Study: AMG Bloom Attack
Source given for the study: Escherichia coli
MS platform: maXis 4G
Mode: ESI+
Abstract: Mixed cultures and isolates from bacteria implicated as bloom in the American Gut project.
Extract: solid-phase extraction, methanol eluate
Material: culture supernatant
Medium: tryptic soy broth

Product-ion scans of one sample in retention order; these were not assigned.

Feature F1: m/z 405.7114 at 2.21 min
84.044	4
84.081	5
91.054	7
101.071	3
119.049	8
120.080	7
129.102	13
130.050	5
136.076	100
137.080	9
147.044	11
147.076	11
181.098	14
227.103	4
239.150	3
244.130	44
245.132	7
292.129	5
388.684	3
391.200	9
397.200	4
405.712	5

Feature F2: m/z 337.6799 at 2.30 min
84.044	8
130.050	17
136.076	12
143.118	74
144.121	3
147.077	21
171.113	16
227.103	12
233.129	21
244.130	100
245.133	8
261.124	14
268.166	5

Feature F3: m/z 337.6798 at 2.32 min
84.044	8
130.050	15
136.076	10
143.118	70
144.121	4
147.077	19
171.113	14
227.104	11
233.129	21
244.129	100
245.133	9
261.124	15
268.167	4

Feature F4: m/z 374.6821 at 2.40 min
84.043	8
84.079	7
102.053	8
104.051	9
120.078	7
122.058	4
129.100	7
130.084	6
147.110	14
167.078	61
168.081	5
185.089	32
215.082	10
217.130	17
226.151	9
233.091	37
234.094	4
243.075	4
244.162	100
245.144	13
261.086	3
340.127	3

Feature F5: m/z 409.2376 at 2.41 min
83.059	20
86.095	21
110.068	4
139.120	75
140.124	8
153.099	9
167.115	49
168.118	6
169.130	6
195.110	100
196.113	8
197.125	10
199.177	14
215.135	37
216.138	5
227.171	6
244.125	5
295.162	3
298.171	16

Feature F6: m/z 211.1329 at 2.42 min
86.092	10
98.054	3
114.085	3
127.080	1
138.120	3
153.058	1
154.065	6
155.069	1
155.146	2
183.139	10
184.141	1
194.108	1
195.081	2
211.133	100

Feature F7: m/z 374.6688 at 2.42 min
84.039	8
84.076	8
86.092	5
102.049	8
104.046	10
116.065	7
120.074	7
129.096	9
130.078	8
147.104	14
167.073	71
168.075	5
185.083	37
215.073	9
217.122	20
226.143	10
233.083	39
234.085	4
243.067	4
244.153	100
245.120	11
245.134	11

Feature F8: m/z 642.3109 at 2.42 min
86.092	4
115.080	12
143.110	5
167.073	3
183.140	3
198.114	11
212.092	5
226.107	32
229.107	4
230.102	4
244.116	7
245.101	5
258.095	3
355.143	11
357.158	6
396.201	4
455.189	4
472.214	100
473.217	22
525.234	10
640.330	12
642.311	15

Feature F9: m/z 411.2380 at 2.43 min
83.055	9
86.091	5
98.090	5
112.105	8
116.064	7
139.116	23
141.132	4
153.094	28
154.097	4
167.109	16
169.125	21
181.086	6
195.103	31
196.106	5
197.118	33
215.128	100
216.130	8
294.168	5
298.160	53
299.165	6
365.234	5
411.239	27

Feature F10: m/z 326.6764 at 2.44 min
84.037	7
86.089	37
130.038	14
147.063	24
169.118	25
183.132	3
185.149	45
186.150	3
191.130	5
197.111	15
211.126	4
213.140	17
227.083	17
244.108	100
245.110	10
310.185	15

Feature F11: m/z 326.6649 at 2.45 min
84.034	7
86.086	35
130.034	15
147.058	22
169.113	23
185.142	42
186.146	4
191.123	5
197.104	16
211.119	4
213.134	20
227.075	17
244.099	100
245.102	9
310.175	15

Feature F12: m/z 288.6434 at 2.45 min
83.050	3
86.086	25
110.057	100
111.060	5
116.056	74
117.059	3
138.049	4
178.112	27
183.126	3
206.103	4
223.128	43
224.130	4
251.119	44
252.121	6
